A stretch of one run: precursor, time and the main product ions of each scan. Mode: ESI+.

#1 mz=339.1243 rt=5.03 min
M/Z	intensity (%)
339.1231	100
130.8699	12
221.1538	12
337.2026	12
337.1044	11
337.2400	11
316.1494	11
210.1193	11
308.6675	11
257.1181	11
277.2083	10
278.2596	10
335.1788	10
215.1223	9
314.1110	9
296.1535	8
299.2199	8
337.1493	8
135.0811	7
321.1667	7
181.1206	7
145.0979	7
223.0937	7
305.2087	7
321.1194	7
163.1109	6
177.1332	6
313.2051	4
145.0595	4
258.1244	4
206.9637	4
207.1670	4

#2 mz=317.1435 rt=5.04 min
M/Z	intensity (%)
284.1467	100
252.2176	86
197.1897	77
280.1985	71
297.1510	71
133.0716	69
237.0783	69
279.1980	69
268.9601	68
142.0479	65
280.2585	65
182.0458	62
286.3483	62
131.0248	60
227.1637	60
280.2818	60
175.9274	58
234.8710	58
149.0659	57
301.1854	54
179.0454	49
205.1581	49
298.2120	46
285.1080	45
315.3467	45
315.2226	43
162.1084	35
225.1883	23
157.1674	15
119.8349	8

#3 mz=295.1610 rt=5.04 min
M/Z	intensity (%)
160.1333	100
293.2425	63
161.1359	57
177.1611	47
257.2471	45
293.1798	36
137.1313	30
266.1150	29
183.1835	29
127.1155	25
164.1572	24
256.2668	24
163.9915	24
277.2115	24
279.1900	24
104.1076	23
212.1987	23
107.0791	22
114.0958	22
91.0660	22
153.1268	22
289.1233	22
137.0940	21
205.1125	21
235.1273	21
163.1476	21
155.1306	20
225.1286	20
111.0845	20
222.1494	18
293.2052	18
219.2165	17
123.1152	16
135.1181	16
237.1488	14
162.8085	11

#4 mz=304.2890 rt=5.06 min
M/Z	intensity (%)
256.2590	100
250.2586	69
249.2678	66
289.1401	66
246.0825	65
286.2801	65
268.2715	62
209.0532	61
139.1429	58
302.1393	58
159.0291	57
239.1173	55
245.0813	55
284.1130	53
226.2467	47
283.0439	47
257.2585	46
193.9722	43
262.2107	42
140.0741	41
302.2655	41
129.0661	39
285.2715	38
116.0364	36
241.1219	32
302.6797	32
129.1475	15
251.0021	14

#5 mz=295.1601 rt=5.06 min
M/Z	intensity (%)
293.2464	100
160.1361	60
277.2275	49
281.1853	35
191.1415	35
252.2239	35
139.1124	32
262.1946	31
237.2131	31
137.1010	30
243.2062	29
167.1104	29
276.2018	29
211.0984	28
95.0418	28
230.2487	28
277.1717	27
210.0818	26
257.2502	25
202.0881	24
181.1580	24
291.1198	22
223.1471	22
293.2153	22
165.0662	21
213.0809	21
225.1823	21
220.1368	19
293.1608	19
239.2220	18
195.0964	17
127.0930	12
291.9388	10
133.0991	10
154.1109	7
171.8517	6

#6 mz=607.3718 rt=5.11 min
M/Z	intensity (%)
607.3632	100
605.3547	28
553.3055	22
383.2053	20
132.0359	19
391.2335	19
605.2672	19
337.1748	18
605.3078	18
577.2946	17
156.1409	16
589.3593	16
249.1579	16
474.0498	16
357.1974	15
295.0482	15
251.1251	15
521.2709	15
187.1018	14
233.1204	14
315.2088	14
171.1023	14
393.2310	14
102.0647	13
289.2281	13
354.9817	13
91.0660	13
518.3443	13
143.1006	13
337.1199	13
487.3361	12
497.7820	12
517.3660	12
543.3373	12
159.1145	12
304.2220	12

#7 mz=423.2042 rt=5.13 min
M/Z	intensity (%)
171.1376	100
421.2153	64
347.6926	60
291.2115	57
229.1960	56
357.7205	56
319.1004	55
406.2470	55
172.1414	52
358.9562	52
392.8256	52
137.0961	51
235.0784	51
391.1628	51
188.9986	50
392.7270	50
310.2499	49
302.9702	48
366.8191	48
383.1353	47
421.2480	46
362.1608	45
237.1243	44
326.3690	44
367.0669	44
421.2970	44
204.7848	43
237.0262	43
377.1751	43
301.1508	41
324.3578	41
325.1512	41
419.1031	41
381.1161	40
247.0263	39
179.9653	38

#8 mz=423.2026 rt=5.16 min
M/Z	intensity (%)
423.2034	100
171.1358	30
421.1976	28
421.2628	27
393.1805	24
388.2474	23
249.1484	22
384.3320	22
233.1568	22
421.1262	21
316.1528	21
363.1688	20
280.8316	19
293.2050	19
306.1097	19
414.2443	19
227.1906	19
362.0470	19
385.1635	19
231.1010	18
365.1969	18
421.2322	18
292.1631	18
420.2552	17
308.2165	15
365.1399	15
376.4250	15
128.1272	15
378.2231	15
389.2441	15
293.1369	14
421.2131	14
301.2163	13
306.9878	13
361.2031	12

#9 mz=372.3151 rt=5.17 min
M/Z	intensity (%)
372.3105	100
253.2143	54
353.1952	17
109.1048	13
235.0417	12
121.1007	11
149.0099	11
139.0114	11
317.1338	10
268.2554	10
284.0694	10
207.0896	9
267.1223	9
357.0018	9
318.1270	9
194.0886	9
201.1075	9
331.2117	9
352.2907	9
219.0573	8
232.8348	8
258.8538	8
125.0550	8
283.9721	8
307.0611	8
353.2738	8
319.0150	7
99.0392	7
213.0721	7
254.2111	7
254.2349	7
215.0229	7
339.1729	7
353.2289	7
97.0998	6
310.2183	6

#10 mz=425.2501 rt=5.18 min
M/Z	intensity (%)
423.2370	100
171.1411	70
265.1418	41
245.1280	41
286.1259	37
101.0478	36
242.1737	35
149.0901	33
321.2120	33
362.1379	33
409.2609	33
423.1870	32
151.0332	31
242.2790	31
295.1473	31
407.2824	31
193.0696	30
414.2645	30
423.1093	30
125.0906	29
410.3245	29
134.0352	28
317.2189	28
376.7460	28
383.1663	28
339.0777	26
366.2017	26
387.2011	26
390.2735	26
404.2717	26
172.1309	26
320.0467	25
354.2470	25
365.1817	25
136.9169	24
249.0384	24

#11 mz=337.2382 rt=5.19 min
M/Z	intensity (%)
337.2357	100
335.2116	33
165.0252	26
151.0136	25
119.0398	23
139.1147	23
237.2590	22
244.9972	22
118.0777	21
221.1537	20
281.0718	20
314.1778	20
185.1306	20
251.0557	20
327.1639	20
267.1646	19
203.0143	18
205.0839	17
194.1163	16
207.0752	16
335.1349	15
142.9173	15
165.1633	15
183.1026	13
191.1057	13
117.1495	12
209.1568	12
318.9439	12
237.1088	12
317.1693	12
319.2212	9
321.2013	8
164.0806	8
297.7756	3

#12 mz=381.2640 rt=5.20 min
M/Z	intensity (%)
381.2614	100
365.2048	25
336.6708	22
379.2823	22
213.1013	21
107.0791	21
267.1582	21
296.1262	21
199.0947	20
291.2014	19
283.1512	18
327.2361	17
137.0265	16
184.8790	16
132.0885	15
231.1707	15
304.1388	15
379.7227	15
379.2126	14
344.7340	14
323.2092	13
213.1826	13
121.0526	12
348.1568	12
337.2078	12
171.1298	11
219.0869	11
225.1286	11
230.9801	11
313.2087	10
343.0695	10
378.0724	9
135.0811	9
340.2186	6
363.2525	6

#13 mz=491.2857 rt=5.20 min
M/Z	intensity (%)
489.3033	100
489.2756	61
489.2883	45
461.2209	40
491.2918	40
232.1249	38
167.1774	34
341.1810	34
445.2189	32
172.1415	31
231.1248	31
303.1643	31
473.2563	30
153.1465	28
205.1268	27
447.3378	27
453.2757	27
293.1711	27
306.1552	27
371.2234	27
392.1238	27
488.8004	27
301.1958	25
207.0868	25
295.1891	25
428.9674	25
270.1331	24
488.9896	24
111.0782	24
280.2651	24
329.2336	24
488.2964	24
107.0832	23
171.1454	23
489.3442	23
313.2162	23

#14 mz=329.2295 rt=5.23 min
M/Z	intensity (%)
329.2281	100
269.2865	29
239.1296	27
173.8507	24
153.0996	24
171.0959	22
294.2804	22
285.1371	22
286.2876	22
195.1075	21
285.8399	21
133.1060	20
326.1711	19
275.1971	19
207.0982	18
295.1884	18
292.2482	18
109.0965	17
243.2093	17
312.2864	17
313.1345	17
298.8928	16
205.2379	15
324.8031	15
294.2181	14
295.2841	13
213.0489	12
171.1740	8
267.1581	5

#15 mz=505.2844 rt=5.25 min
M/Z	intensity (%)
503.2966	100
310.1728	59
503.3375	57
163.1540	50
393.3147	47
468.3387	47
199.1676	43
245.1748	43
149.0950	42
161.1292	41
167.0666	41
223.0668	41
167.1001	40
223.0966	40
225.1584	40
279.1664	40
449.7823	40
292.1972	38
404.7080	38
503.2427	38
318.1838	37
275.1971	36
427.2418	36
459.2268	36
273.1507	35
421.0895	35
495.7636	35
194.1108	34
232.1976	34
352.0928	34
422.2052	34
487.2752	34
226.0163	33
430.2955	33
467.3400	33
355.1166	32

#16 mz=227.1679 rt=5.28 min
M/Z	intensity (%)
153.1279	100
225.1053	98
209.1517	92
135.1186	88
177.1238	58
95.0826	57
107.0914	57
178.1304	55
183.9815	55
137.1149	54
210.1567	54
185.0493	53
205.1409	53
214.1483	53
197.1058	48
210.1105	48
117.0634	45
157.0575	45
209.1941	45
186.9656	44
195.1347	44
207.1353	43
184.0922	42
108.0843	41
209.0531	41
111.0802	39
139.0771	39
170.0847	39
145.1002	38
183.0917	38
153.0799	37
191.1799	37
211.1214	37
212.1492	37
184.9902	34
120.9452	33

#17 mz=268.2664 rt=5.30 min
M/Z	intensity (%)
229.2228	100
245.0903	98
169.0531	89
227.0765	81
265.2518	80
107.0460	72
156.1111	72
227.0225	67
125.0994	64
231.0978	64
244.1225	62
156.0738	59
249.1464	59
205.0667	56
194.0275	53
208.0787	53
130.0627	52
233.1871	52
251.1974	50
172.0107	25
233.7314	25
195.2436	8

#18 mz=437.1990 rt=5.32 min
M/Z	intensity (%)
437.1928	100
435.2766	12
306.1587	4
280.0786	4
332.0164	4
406.7045	4
420.2669	4
301.8766	4
435.1044	3
435.2009	3
346.7211	3
352.1900	3
145.1003	3
147.1186	3
199.0694	3
295.2295	3
339.8148	3
393.3504	3
342.7930	3
435.3760	3
188.8017	3
309.1957	3
310.1168	3
391.7180	3
147.9139	3
366.2057	3
199.0919	3
287.9637	3
187.1046	3
237.1212	3
417.3083	3
139.0725	3
173.2242	3
319.2249	3
381.2483	3
193.1223	3

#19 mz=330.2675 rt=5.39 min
M/Z	intensity (%)
270.2426	100
268.2615	59
328.3637	59
284.2557	49
277.2189	48
107.9396	33
271.2408	33
294.2804	28
192.8706	27
248.1295	27
134.0435	26
313.2431	26
321.9508	26
285.2634	26
295.6809	24
156.1162	23
261.0164	22
189.1710	22
265.2066	22
224.2362	21
139.0068	21
284.3009	21
96.0847	19
255.2514	19
147.1163	19
239.2343	18
301.8280	18
311.1725	18
295.2294	18
244.7605	17
279.0901	17
265.0219	17
304.0553	17

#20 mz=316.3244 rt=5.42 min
M/Z	intensity (%)
316.3198	100
276.9564	10
137.0031	10
261.1000	9
257.1308	9
273.2132	9
243.7900	8
199.9886	8
241.1064	8
299.1784	8
291.7789	8
303.9894	8
195.1798	7
153.9578	7
179.1093	7
283.1443	7
156.9852	7
160.1782	7
278.2064	7
298.3219	7
203.0370	6
314.3397	5
314.1814	5
255.1528	5
277.8745	4
251.1913	3
152.1064	3
301.0575	3
193.0696	2
193.0060	2

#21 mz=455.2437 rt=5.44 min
M/Z	intensity (%)
455.2397	100
431.2665	12
393.2321	11
109.0965	10
222.0634	10
249.1549	10
246.1389	9
307.2636	9
452.9326	9
275.1346	9
345.1517	9
452.2891	9
341.0598	8
437.2968	8
165.0944	8
324.1939	8
453.3902	8
151.0700	8
292.1600	8
373.0432	8
385.1326	8
438.2629	8
439.2467	7
453.2299	7
229.0936	7
453.2799	7
219.1754	7
359.9525	7
322.2296	7
398.9317	7
117.0700	6
235.7957	6
273.9211	6

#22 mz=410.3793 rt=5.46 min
M/Z	intensity (%)
371.6876	100
319.1398	86
161.1293	82
176.0146	82
393.3303	81
235.1305	79
205.1953	77
209.1225	77
129.0798	73
408.2572	73
123.0380	68
149.0927	68
398.6814	68
324.1653	66
358.2479	66
325.1407	64
124.9906	63
347.6929	63
362.1648	61
395.2000	61
408.2466	60
159.8460	58
376.3173	58
166.1266	56
392.2107	55
135.0025	53
376.3255	52
341.2988	47
395.1605	47
358.3798	45
135.1159	37
291.2144	37
294.3652	37
294.7853	37
406.7208	35

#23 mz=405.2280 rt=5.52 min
M/Z	intensity (%)
337.1073	100
368.2000	94
355.7131	92
334.1083	78
398.2082	76
123.1063	73
227.1456	73
366.1979	63
398.1804	63
149.0585	61
210.9653	61
332.2012	61
385.1986	58
403.2479	58
139.0443	57
124.0865	55
362.2061	55
389.2716	55
327.2570	54
205.0867	49
338.1114	49
308.1256	48
222.0899	46
371.2385	46
369.2472	45
382.2241	45
388.0279	45
225.0867	42
390.2539	42
403.1920	42
321.2048	40
380.1181	40
345.2328	39
186.1203	37
305.1077	36
388.9183	30

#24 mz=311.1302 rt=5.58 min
M/Z	intensity (%)
311.1257	100
309.1292	21
144.0091	13
119.0833	13
142.9438	11
221.8676	11
248.1003	10
105.0683	9
166.1290	9
227.1637	9
272.2437	9
128.0619	8
292.2007	7
292.1700	7
293.2154	7
273.1804	6
274.1549	3
269.7243	3
309.1887	3
296.1466	2

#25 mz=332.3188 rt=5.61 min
M/Z	intensity (%)
332.3149	100
294.2078	32
330.2606	29
228.0584	28
289.1445	27
290.1494	27
125.0906	26
194.8741	25
223.0593	25
225.1464	25
317.1622	25
239.2496	25
316.1352	25
104.9928	24
302.1497	23
181.0562	23
189.0916	23
111.1138	22
226.0432	22
170.1266	21
120.9540	20
304.1699	20
149.0529	19
181.1044	19
330.2200	19
330.2935	19
315.1204	18
149.0663	17
295.2157	17
160.9650	15
123.0622	11

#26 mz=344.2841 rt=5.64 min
M/Z	intensity (%)
342.3802	100
305.1008	84
209.0475	77
180.0988	74
281.0419	74
299.2739	72
149.0488	69
227.0527	67
253.2173	67
159.1170	66
293.2698	64
155.1082	62
341.3573	56
327.2611	52
119.0789	51
313.1592	51
326.1244	48
151.9052	46
279.8520	43
341.6736	38
342.0821	34
278.2894	33
92.0181	31
333.3739	18
262.7911	16
327.6645	11

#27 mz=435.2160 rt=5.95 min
M/Z	intensity (%)
321.1422	100
435.2144	79
432.7676	55
369.1354	42
428.2213	41
428.1819	38
432.2419	38
154.0835	34
316.2377	31
242.9858	31
115.0680	30
352.1408	29
385.2024	29
432.2709	28
335.1567	27
351.1335	27
321.9721	26
369.1782	26
433.2776	26
321.2797	26
351.1746	26
392.1598	26
433.1983	25
181.1231	25
225.1553	25
193.1525	24
389.2204	24
396.9026	24
370.1501	23
387.1478	23
433.2284	22
100.9957	21
298.1774	21
309.1500	21
322.1542	21
331.2224	21

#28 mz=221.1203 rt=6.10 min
M/Z	intensity (%)
221.1214	100
203.1163	58
141.0722	51
165.0559	51
179.1146	49
149.0585	45
161.0912	39
130.0061	38
203.0965	35
164.0730	32
219.0956	32
139.8386	6

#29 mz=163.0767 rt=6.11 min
M/Z	intensity (%)
146.0784	100
163.0786	69
161.1060	37
107.0687	33

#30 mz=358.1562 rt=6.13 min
M/Z	intensity (%)
286.1863	100
298.2672	91
325.1401	88
339.2534	77
355.2242	76
339.3531	74
289.1128	71
326.2284	71
335.1821	71
245.1341	70
333.2974	68
341.2798	68
229.0300	67
313.2988	67
322.6651	64
356.1372	64
338.3322	62
355.3564	62
358.1533	62
295.1881	59
270.2702	58
312.2896	56
177.0932	55
343.2570	55
206.1968	53
300.1566	53
223.0340	51
299.1612	51
314.6611	51
315.1918	51
145.8418	50
255.0922	50
265.2388	48
303.2268	48
355.2551	48
239.1633	45

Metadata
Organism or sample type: Homo sapiens
Instrument: maXis
Material: skin swab
Title: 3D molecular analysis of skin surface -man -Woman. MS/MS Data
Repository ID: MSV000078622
